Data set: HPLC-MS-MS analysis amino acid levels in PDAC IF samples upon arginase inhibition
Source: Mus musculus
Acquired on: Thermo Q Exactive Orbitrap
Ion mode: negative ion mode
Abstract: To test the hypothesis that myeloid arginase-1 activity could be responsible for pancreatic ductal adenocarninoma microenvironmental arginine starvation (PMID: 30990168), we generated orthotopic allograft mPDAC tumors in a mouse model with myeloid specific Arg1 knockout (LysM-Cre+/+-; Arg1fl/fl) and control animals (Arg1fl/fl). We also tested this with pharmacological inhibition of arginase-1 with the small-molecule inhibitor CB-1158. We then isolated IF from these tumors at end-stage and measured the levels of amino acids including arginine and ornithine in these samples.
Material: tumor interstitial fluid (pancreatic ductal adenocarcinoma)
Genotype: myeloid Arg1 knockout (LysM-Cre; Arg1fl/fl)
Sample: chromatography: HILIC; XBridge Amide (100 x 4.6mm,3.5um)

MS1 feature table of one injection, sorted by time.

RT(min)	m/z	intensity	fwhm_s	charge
6.09	211.8271	8.9e4	20	-
6.09	215.8247	7.9e4	20	-
6.09	111.0131	6.6e4	16	-
6.09	353.1106	5.7e4	9	-
6.09	124.9993	4.4e4	45	-
6.09	287.9942	4.4e4	13	-
6.09	209.0675	2.7e4	43	-
6.09	210.9725	2.3e4	40	-
6.12	285.0364	2.5e5	14	1
6.12	213.8258	1.3e5	20	-
6.12	297.2072	8.7e4	19	-
6.12	111.5663	4.9e4	13	-
6.12	361.2025	4.8e4	12	-
6.12	150.0561	4.3e4	15	-
6.12	169.1235	3.7e4	19	-
6.12	210.9935	2.3e4	10	-
6.14	111.0155	4.1e5	13	-
6.14	193.0231	3.5e5	13	1
6.14	208.9964	2.6e5	13	-
6.14	111.0144	2.3e5	7	-
6.14	135.0123	2.2e5	6	-
6.14	110.9879	2.1e5	9	-
6.14	184.9525	1.1e5	13	-
6.14	111.0263	1.1e5	12	-
6.14	168.9787	1.0e5	12	-
6.14	110.7763	9.3e4	16	-
6.14	60.0181	9.1e4	13	-
6.14	111.0326	8.9e4	9	-
6.14	261.0030	7.5e4	10	-
6.14	111.2654	6.0e4	12	-
6.14	111.0297	5.2e4	9	-
6.14	252.9488	5.0e4	7	-
6.14	111.2636	3.9e4	10	-
6.14	170.9758	3.6e4	10	-
6.14	105.9604	3.6e4	47	-
6.14	113.0356	2.9e4	27	-
6.14	311.9746	2.3e4	53	-
6.14	127.9966	2.3e4	15	-
6.16	88.0407	7.9e5	66	-
6.16	112.0171	4.4e5	13	1
6.16	101.0607	1.3e5	20	-
6.16	273.0532	9.4e4	10	-
6.16	91.0554	5.8e4	13	-
6.16	245.0293	5.4e4	12	-
6.16	254.9222	5.2e4	14	-
6.16	252.9246	4.0e4	12	-
6.16	186.9498	4.0e4	12	-
6.19	146.9967	2.5e5	12	-
6.19	192.9442	2.4e5	10	-
6.19	190.9462	2.1e5	12	-
6.19	136.8776	9.6e4	14	-
6.19	138.8755	9.3e4	14	-
6.19	148.9937	9.0e4	12	-
6.19	152.8514	8.7e4	13	-
6.19	326.9909	7.7e4	16	-
6.19	324.9930	7.6e4	16	-
6.19	254.9194	6.3e4	17	-
6.19	282.9460	5.6e4	17	-
6.19	160.9221	5.6e4	12	-
6.19	252.9215	5.5e4	14	-
6.19	60.0198	4.3e4	14	-
6.19	176.8959	4.0e4	13	-
6.19	178.8939	3.9e4	12	-
6.19	180.8272	3.4e4	9	-
6.19	156.8467	3.2e4	7	-
6.19	140.8726	2.9e4	7	-
6.19	254.9156	2.6e4	9	-
6.19	212.9284	2.3e4	6	-
6.21	111.0160	5.3e5	14	-
6.21	111.0232	4.0e5	12	-
6.21	111.0334	1.4e5	9	-
6.21	111.0251	1.3e5	16	-
6.21	254.8822	1.1e5	9	-
6.21	154.8493	7.9e4	14	-
6.21	128.0718	7.4e4	59	-
6.21	80.9197	7.1e4	9	-
6.21	319.0051	6.6e4	9	-
6.21	238.0542	6.3e4	7	-
6.21	182.8250	6.2e4	7	-
6.21	254.9473	5.9e4	14	-
6.21	186.1137	5.8e4	23	-
6.21	198.7988	3.6e4	6	-
6.21	80.8974	3.5e4	9	-
6.21	163.8965	2.8e4	7	-
6.24	204.0666	7.1e5	11	1
6.24	285.2070	3.0e5	10	1
6.24	329.1371	1.2e5	9	-
6.24	255.9647	8.5e4	13	-
6.24	162.9200	4.8e4	13	-
6.24	275.0554	4.6e4	6	-
6.24	110.4773	2.9e4	9	-
6.26	173.1184	3.1e5	10	-
6.26	236.0928	2.5e5	9	-
6.26	295.1916	2.0e5	10	1
6.26	222.7648	1.4e5	8	-
6.26	263.0593	1.4e5	7	-
6.26	142.9173	1.2e5	10	-
6.26	169.8497	1.1e5	17	-
6.26	174.0561	1.0e5	10	-
6.26	130.0662	9.1e4	8	-
6.26	316.0191	9.1e4	6	-
6.26	224.7628	9.0e4	10	-
6.26	318.0172	8.7e4	6	-
6.26	80.9146	8.6e4	14	-
6.26	288.0638	8.2e4	7	-
6.26	253.9671	8.1e4	13	-
6.26	286.0659	7.9e4	8	-
6.26	226.9560	6.7e4	13	-
6.26	228.9539	6.3e4	13	-
6.26	305.1430	6.3e4	7	-
6.26	285.1106	6.3e4	7	-
6.26	242.1165	6.0e4	10	-
6.26	371.2444	5.9e4	10	-
6.26	307.1916	5.3e4	11	-
6.26	300.9564	5.1e4	10	-
6.26	155.0827	4.8e4	10	-
6.26	216.9537	4.8e4	11	-
6.26	176.9048	4.7e4	8	-
6.26	218.9517	4.6e4	11	-
6.26	174.9069	4.1e4	10	-
6.26	284.9439	3.9e4	17	-
6.26	201.0770	2.6e4	18	-
6.28	136.8917	5.0e5	8	-
6.28	179.0383	4.6e5	91	1
6.28	166.0510	4.1e5	11	1
6.28	266.1608	3.1e5	8	-
6.28	180.8422	2.7e5	7	-
6.28	178.8442	2.6e5	7	-
6.28	269.9618	1.9e5	13	-
6.28	271.9596	1.8e5	13	-
6.28	266.7404	1.7e5	8	-
6.28	135.8948	1.6e5	8	-
6.28	268.7392	1.5e5	11	-
6.28	120.0699	1.1e5	100	-
6.28	178.8154	1.1e5	25	-
6.28	140.9194	9.5e4	11	-
6.28	264.7423	8.3e4	10	-
6.28	181.0870	8.0e4	7	-
6.28	132.9002	7.8e4	8	-
6.28	167.8517	6.9e4	19	-
6.28	303.1272	6.6e4	7	-
6.28	285.9567	6.2e4	8	-
6.28	156.9843	6.0e4	17	-
6.28	270.7380	6.0e4	8	-
6.28	220.7669	5.8e4	7	-
6.28	287.9545	5.5e4	8	-
6.28	281.9442	5.4e4	19	-
6.28	137.8919	5.1e4	8	-
6.28	279.9461	4.6e4	20	-
6.28	365.1163	4.3e4	5	-
6.28	302.9545	4.0e4	11	-
6.28	453.1688	3.6e4	6	-
6.28	102.0560	3.6e4	180	-
6.28	140.9866	3.5e4	16	-
6.28	171.8478	3.1e4	16	-
6.28	233.0181	2.5e4	10	-
6.31	283.1915	5.4e5	8	1
6.31	487.1478	2.0e5	8	-
6.31	189.0041	1.7e5	8	-
6.31	282.0347	1.4e5	7	-
6.31	284.0325	1.4e5	7	-
6.31	171.0235	1.1e5	8	-
6.31	451.1527	8.7e4	7	-
6.31	449.1548	7.6e4	7	-
6.31	189.1133	6.7e4	7	-
6.31	164.0718	5.8e4	50	-
6.31	273.1706	5.3e4	16	-
6.31	319.1683	5.3e4	6	-
6.31	268.1552	4.1e4	6	-
6.31	141.0621	3.5e4	63	-
6.31	138.0562	3.1e4	62	-
6.31	227.1291	2.7e4	22	-
6.31	197.0931	2.5e4	15	-
6.31	199.0976	2.4e4	11	-
6.31	91.0506	2.4e4	53	-
6.33	126.9051	6.2e5	6	-
6.33	214.1449	4.0e5	10	1
6.33	281.1758	2.3e5	7	1
6.33	369.2286	2.1e5	9	1
6.33	216.1094	1.4e5	7	-
6.33	193.0506	1.4e5	9	-
6.33	127.0401	1.1e5	18	-
6.33	405.2053	9.1e4	7	-
6.33	290.0631	8.9e4	7	-
6.33	96.9696	7.5e4	14	-
6.33	176.8174	7.4e4	11	-
6.33	238.0850	6.8e4	6	-
6.33	203.1290	6.4e4	9	-
6.33	160.8421	6.1e4	11	-
6.33	180.8131	5.8e4	13	-
6.33	222.0265	3.9e4	7	-
6.33	170.0823	3.8e4	13	-
6.33	159.9924	3.5e4	21	-
6.33	141.0920	3.3e4	10	-
6.33	391.9778	3.2e4	9	-
6.33	141.0557	2.9e4	17	-
6.36	287.0884	4.7e5	9	1
6.36	136.0074	3.6e5	13	-
6.36	165.0558	3.5e5	17	1
6.36	245.0930	2.4e5	9	-
6.36	311.1863	1.5e5	10	1
6.36	293.1758	1.4e5	9	-
6.36	271.1912	1.4e5	9	-
6.36	380.0991	1.0e5	9	-
6.36	276.1055	8.7e4	6	-
6.36	376.1249	5.6e4	7	-
6.36	249.1858	5.4e4	9	-
6.36	242.0072	5.4e4	15	-
6.36	195.0664	5.3e4	9	-
6.36	142.0147	4.8e4	54	-
6.36	307.1550	4.1e4	10	-
6.36	138.9876	4.0e4	30	-
6.36	298.0698	3.8e4	6	-
6.36	120.0167	3.7e4	62	-
6.36	119.0395	2.5e4	7	-
6.36	254.2208	2.3e4	16	-
6.38	142.9986	7.9e5	4	-
6.38	192.0667	5.9e5	10	1
6.38	185.0821	9.2e4	11	-
6.38	267.1597	6.0e4	14	-
6.38	257.0072	3.1e4	9	-
6.38	83.0505	3.0e4	9	-
6.40	100.0039	4.4e5	31	-
6.40	163.0401	4.0e5	10	1
6.40	132.8679	1.6e5	26	-
6.40	269.1756	1.3e5	14	1
6.40	174.0409	9.9e4	21	-
6.40	274.0203	9.8e4	10	-
6.40	169.8773	9.5e4	6	-
6.40	287.0019	6.5e4	10	-
6.40	337.0697	6.4e4	9	-
6.40	138.0197	5.6e4	76	-
6.40	361.1147	4.3e4	7	-
6.40	384.9998	3.9e4	20	-
6.40	119.0306	2.7e4	14	-
6.40	312.9264	2.6e4	10	-
6.40	156.9378	2.4e4	10	-
6.43	135.9710	2.5e5	37	-
6.43	155.0117	1.8e5	8	-
6.43	383.0028	1.1e5	24	-
6.43	366.0836	7.0e4	6	-
6.43	209.0692	6.3e4	37	-
6.43	323.0888	6.3e4	7	-
6.43	253.1447	5.8e4	14	-
6.43	210.0176	4.9e4	20	-
6.43	257.0416	4.9e4	17	-
6.43	157.0087	4.8e4	6	-
6.43	136.8630	4.4e4	27	-
6.43	102.0276	3.5e4	44	-
6.43	129.0304	3.4e4	10	-
6.45	210.9890	2.5e5	27	-
6.45	173.0046	2.3e5	11	-
6.45	112.9856	2.0e5	17	-
6.45	183.0067	1.4e5	11	-
6.45	225.0284	1.1e5	10	-
6.45	323.0444	1.1e5	8	-
6.45	184.0980	1.0e5	8	-
6.45	254.9679	9.0e4	33	-
6.45	277.0198	7.9e4	8	-
6.45	203.0196	7.8e4	10	-
6.45	328.0611	7.3e4	8	-
6.45	250.9815	6.4e4	13	-
6.45	146.9855	5.9e4	14	-
6.45	210.9745	5.9e4	6	-
6.45	143.0352	5.2e4	43	-
6.45	185.0037	5.2e4	13	-
6.45	277.0566	5.0e4	10	-
6.45	121.0659	4.1e4	10	-
6.45	232.0460	3.8e4	23	-
6.45	92.0477	3.7e4	96	-
6.47	72.9932	7.6e5	16	-
6.47	83.0254	7.6e5	13	-
6.47	149.0278	5.5e5	8	-
6.47	208.0019	5.3e5	10	1
6.47	154.0446	3.4e5	8	-
6.47	159.0299	3.1e5	14	-
6.47	208.9349	3.0e5	16	-
6.47	346.1147	2.2e5	10	1
6.47	305.0877	1.2e5	10	-
6.47	144.0303	1.0e5	23	-
6.47	407.2810	1.0e5	10	-
6.47	182.0226	7.1e4	8	-
6.47	196.9947	6.1e4	11	-
6.47	255.0907	4.9e4	5	-
6.47	188.0203	4.9e4	11	-
6.47	209.0026	4.6e4	13	-
6.47	241.0123	4.5e4	13	-
6.47	213.0170	4.3e4	7	-
6.47	161.0093	4.2e4	21	-
6.47	99.0450	3.9e4	23	-
6.50	261.1341	3.3e5	7	1
6.50	172.9580	3.3e5	10	-
6.50	71.0503	2.7e5	8	-
6.50	467.3016	1.4e5	8	1
6.50	175.0014	9.7e4	13	-
6.50	220.0647	9.2e4	8	-
6.50	157.0506	8.4e4	27	-
6.50	117.9968	7.2e4	8	-
6.50	232.9792	7.2e4	8	-
6.50	208.9511	4.3e4	18	-
6.50	125.0245	4.2e4	24	-
6.50	173.9575	3.9e4	10	-
6.52	352.0677	7.9e5	10	1
6.52	134.0611	2.5e5	8	-
6.52	122.9758	2.0e5	14	-
6.52	309.1707	2.0e5	7	-
6.52	159.0663	1.5e5	10	-
6.52	377.1145	1.3e5	7	-
6.52	210.9316	1.1e5	16	-
6.52	308.0989	1.0e5	10	-
6.52	225.0438	9.7e4	9	-
6.52	232.9246	7.8e4	11	-
6.52	103.0036	7.5e4	14	-
6.52	209.0661	7.5e4	28	-
6.52	132.9545	7.0e4	13	-
6.52	293.0540	6.6e4	8	-
6.52	336.9710	5.3e4	27	-
6.52	333.0829	3.9e4	7	-
6.52	243.0272	3.9e4	20	-
6.52	182.0824	3.9e4	6	-
6.52	154.9474	3.6e4	11	-
6.52	276.0280	3.5e4	6	-
6.52	176.8434	3.3e4	8	-
6.52	305.2485	2.9e4	18	-
6.52	360.2394	2.8e4	6	-
6.54	90.0189	7.0e5	9	-
6.54	158.0823	6.7e5	10	1
6.54	203.0927	3.8e5	9	1
6.54	208.9963	2.5e5	26	-
6.54	257.1758	2.3e5	10	-
6.54	208.9939	1.9e5	34	-
6.54	144.9675	1.7e5	10	-
6.54	125.9000	1.7e5	16	-
6.54	160.9414	1.7e5	7	-
6.54	143.0714	1.5e5	31	-
6.54	161.0820	1.3e5	11	-
6.54	200.1293	1.2e5	7	-
6.54	260.0408	1.1e5	10	-
6.54	84.0094	9.4e4	35	-
6.54	255.1602	8.8e4	14	-
6.54	146.9646	6.6e4	9	-
6.54	286.9120	5.7e4	14	-
6.54	332.0989	5.7e4	7	-
6.54	352.9454	5.6e4	23	-
6.54	364.1254	5.5e4	6	-
6.54	260.0537	4.5e4	6	-
6.54	105.9201	3.9e4	16	-
6.54	208.9536	3.6e4	23	-
6.57	309.0828	5.9e5	10	1
6.57	370.0784	4.3e5	7	1
6.57	264.0351	1.8e5	10	-
6.57	184.9859	1.8e5	13	-
6.57	188.0929	1.7e5	9	-
6.57	169.0119	1.6e5	14	-
6.57	115.0765	1.1e5	9	-
6.57	197.0068	1.1e5	9	-
6.57	167.0350	7.4e4	6	-
6.57	249.0881	7.2e4	6	-
6.57	212.9809	5.5e4	6	-
6.57	171.8744	5.1e4	28	-
6.57	162.9385	4.6e4	7	-
6.57	180.0878	3.8e4	51	-
6.57	65.2578	3.2e4	6	-
6.57	210.9003	2.6e4	15	-
6.59	236.0047	6.3e5	30	-
6.59	124.9881	5.1e5	20	-
6.59	123.9021	4.8e5	27	-
6.59	200.0202	4.0e5	21	-
6.59	281.0513	3.0e5	20	-
6.59	167.0463	2.7e5	14	-
6.59	114.9363	1.7e5	25	-
6.59	172.0253	1.6e5	26	-
6.59	177.0228	1.3e5	10	-
6.59	282.0455	1.3e5	9	-
6.59	87.0453	1.2e5	17	-
6.59	327.0835	1.1e5	8	-
6.59	145.0871	1.1e5	16	-
6.59	307.0671	1.0e5	11	-
6.59	288.0362	8.4e4	11	-
6.59	210.9725	7.3e4	26	-
6.59	154.0147	6.3e4	40	-
6.59	86.9989	4.7e4	9	-
6.59	156.9675	3.9e4	7	-
6.59	277.1807	3.6e4	27	-
6.59	96.9929	2.8e4	7	-
6.59	187.0013	2.2e4	11	-
6.62	153.0671	2.1e5	11	-
6.62	125.9002	1.6e5	14	-
6.62	156.0304	1.1e5	23	-
6.62	325.0779	1.1e5	10	-
6.62	227.0914	9.6e4	4	-
6.62	229.0028	8.6e4	27	-
6.62	218.0307	8.2e4	13	-
6.62	227.3550	8.0e4	17	-
6.62	280.0675	7.2e4	18	-
6.62	246.9418	6.1e4	11	-
6.62	226.6361	5.9e4	13	-
6.62	129.0242	5.8e4	13	-
6.62	199.0122	5.6e4	23	-
6.62	140.9832	4.5e4	24	-
